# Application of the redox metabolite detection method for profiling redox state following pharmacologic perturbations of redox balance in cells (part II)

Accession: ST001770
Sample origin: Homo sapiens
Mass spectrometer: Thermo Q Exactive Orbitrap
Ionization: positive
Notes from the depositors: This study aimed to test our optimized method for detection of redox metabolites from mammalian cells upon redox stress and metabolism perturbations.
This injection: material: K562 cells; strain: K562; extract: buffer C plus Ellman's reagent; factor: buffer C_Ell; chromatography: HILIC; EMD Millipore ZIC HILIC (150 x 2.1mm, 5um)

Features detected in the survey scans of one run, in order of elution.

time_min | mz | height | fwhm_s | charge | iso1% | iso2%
5.77 | 132.110 | 3.6e5 | 17 | - | - | -
5.77 | 228.232 | 2.6e5 | 140 | - | - | -
5.77 | 132.112 | 2.0e5 | 15 | - | - | -
5.77 | 432.237 | 2.0e5 | 17 | - | - | -
5.77 | 189.087 | 1.9e5 | 39 | - | - | -
5.77 | 652.029 | 1.8e5 | 58 | - | - | -
5.77 | 236.124 | 1.5e5 | 15 | - | - | -
5.77 | 139.050 | 1.2e5 | 13 | - | - | -
5.77 | 517.420 | 1.1e5 | 15 | - | - | -
5.77 | 213.094 | 9.0e4 | 11 | - | - | -
5.77 | 458.102 | 8.5e4 | 13 | - | - | -
5.77 | 231.097 | 7.2e4 | 19 | - | - | -
5.81 | 440.943 | 9.8e5 | 30 | 1 | 20 | -
5.81 | 92.110 | 7.3e5 | 17 | - | - | -
5.81 | 133.099 | 7.3e5 | 15 | - | - | -
5.81 | 75.100 | 4.8e5 | 189 | - | - | -
5.81 | 331.001 | 4.8e5 | 241 | - | - | -
5.81 | 86.093 | 4.2e5 | 9 | - | - | -
5.81 | 321.201 | 2.6e5 | 13 | - | - | -
5.81 | 87.093 | 2.6e5 | 17 | - | - | -
5.81 | 193.095 | 2.2e5 | 39 | - | - | -
5.81 | 161.096 | 2.2e5 | 182 | - | - | -
5.81 | 416.260 | 2.1e5 | 13 | - | - | -
5.81 | 269.124 | 2.0e5 | 39 | - | - | -
5.81 | 115.075 | 2.0e5 | 15 | - | - | -
5.81 | 86.117 | 1.6e5 | 15 | - | - | -
5.81 | 179.106 | 1.4e5 | 60 | - | - | -
5.81 | 86.075 | 1.4e5 | 13 | - | - | -
5.85 | 118.081 | 7.1e5 | 13 | - | - | -
5.85 | 137.046 | 6.4e5 | 17 | - | - | -
5.85 | 176.066 | 4.8e5 | 19 | - | - | -
5.85 | 132.142 | 3.8e5 | 15 | - | - | -
5.85 | 251.000 | 2.3e5 | 146 | - | - | -
5.85 | 132.092 | 2.2e5 | 17 | - | - | -
5.85 | 342.169 | 1.9e5 | 17 | - | - | -
5.85 | 554.334 | 1.6e5 | 19 | - | - | -
5.85 | 312.110 | 1.6e5 | 15 | - | - | -
5.85 | 269.087 | 1.5e5 | 17 | - | - | -
5.85 | 203.081 | 1.4e5 | 28 | - | - | -
5.85 | 118.104 | 1.1e5 | 9 | - | - | -
5.88 | 257.147 | 4.3e5 | 11 | - | - | -
5.88 | 176.139 | 2.9e5 | 26 | - | - | -
5.88 | 140.068 | 2.4e5 | 22 | - | - | -
5.88 | 263.076 | 2.0e5 | 15 | - | - | -
5.88 | 132.062 | 1.9e5 | 6 | - | - | -
5.88 | 366.186 | 1.8e5 | 11 | - | - | -
5.88 | 291.069 | 1.7e5 | 15 | - | - | -
5.88 | 620.434 | 1.2e5 | 9 | - | - | -
5.88 | 98.984 | 1.1e5 | 32 | - | - | -
5.92 | 118.092 | 4.8e5 | 13 | - | - | -
5.92 | 118.052 | 4.7e5 | 9 | - | - | -
5.92 | 118.093 | 4.3e5 | 13 | - | - | -
5.92 | 118.101 | 3.0e5 | 11 | - | - | -
5.92 | 126.066 | 2.0e5 | 24 | - | - | -
5.92 | 257.074 | 1.8e5 | 13 | - | - | -
5.92 | 416.001 | 1.4e5 | 9 | - | - | -
5.92 | 537.165 | 1.3e5 | 76 | - | - | -
5.92 | 120.055 | 1.2e5 | 15 | - | - | -
5.92 | 630.953 | 1.2e5 | 24 | - | - | -
5.92 | 227.175 | 1.0e5 | 35 | - | - | -
5.92 | 175.071 | 1.0e5 | 13 | - | - | -
5.92 | 211.069 | 9.2e4 | 13 | - | - | -
5.92 | 101.060 | 6.1e4 | 11 | - | - | -
5.95 | 258.108 | 3.9e5 | 19 | - | - | -
5.95 | 288.191 | 3.7e5 | 19 | - | - | -
5.95 | 244.190 | 1.8e5 | 32 | - | - | -
5.95 | 532.384 | 1.4e5 | 19 | - | - | -
5.95 | 285.200 | 1.2e5 | 28 | - | - | -
5.95 | 747.606 | 1.2e5 | 13 | - | - | -
5.95 | 325.142 | 1.2e5 | 11 | - | - | -
5.95 | 234.185 | 9.7e4 | 13 | - | - | -
5.95 | 172.169 | 8.7e4 | 22 | - | - | -
5.95 | 456.917 | 8.5e4 | 9 | - | - | -
5.99 | 174.124 | 8.8e5 | 17 | - | - | -
5.99 | 158.081 | 7.4e5 | 43 | - | - | -
5.99 | 249.152 | 1.7e5 | 17 | - | - | -
5.99 | 146.081 | 1.7e5 | 24 | - | - | -
5.99 | 337.030 | 9.9e4 | 11 | - | - | -
5.99 | 383.399 | 9.7e4 | 13 | - | - | -
6.03 | 138.048 | 8.1e5 | 9 | - | - | -
6.03 | 205.086 | 3.0e5 | 13 | - | - | -
6.03 | 176.092 | 1.8e5 | 50 | - | - | -
6.03 | 159.117 | 1.0e5 | 11 | - | - | -
6.03 | 178.123 | 1.0e5 | 9 | - | - | -
6.03 | 282.221 | 9.3e4 | 9 | - | - | -
6.03 | 204.087 | 8.7e4 | 9 | - | - | -
6.03 | 105.000 | 8.7e4 | 13 | - | - | -
6.03 | 250.064 | 7.4e4 | 19 | - | - | -
6.06 | 194.022 | 2.7e5 | 19 | - | - | -
6.06 | 287.118 | 2.5e5 | 13 | - | - | -
6.06 | 205.105 | 1.6e5 | 13 | - | - | -
6.06 | 178.130 | 1.6e5 | 11 | - | - | -
6.06 | 560.469 | 1.0e5 | 24 | - | - | -
6.06 | 304.248 | 7.9e4 | 11 | - | - | -
6.10 | 102.055 | 5.8e5 | 19 | - | - | -
6.10 | 150.052 | 4.9e5 | 11 | - | - | -
6.10 | 150.065 | 4.7e5 | 11 | - | - | -
6.10 | 171.028 | 4.5e5 | 13 | - | - | -
6.10 | 337.161 | 4.2e5 | 13 | - | - | -
6.10 | 90.066 | 3.7e5 | 15 | - | - | -
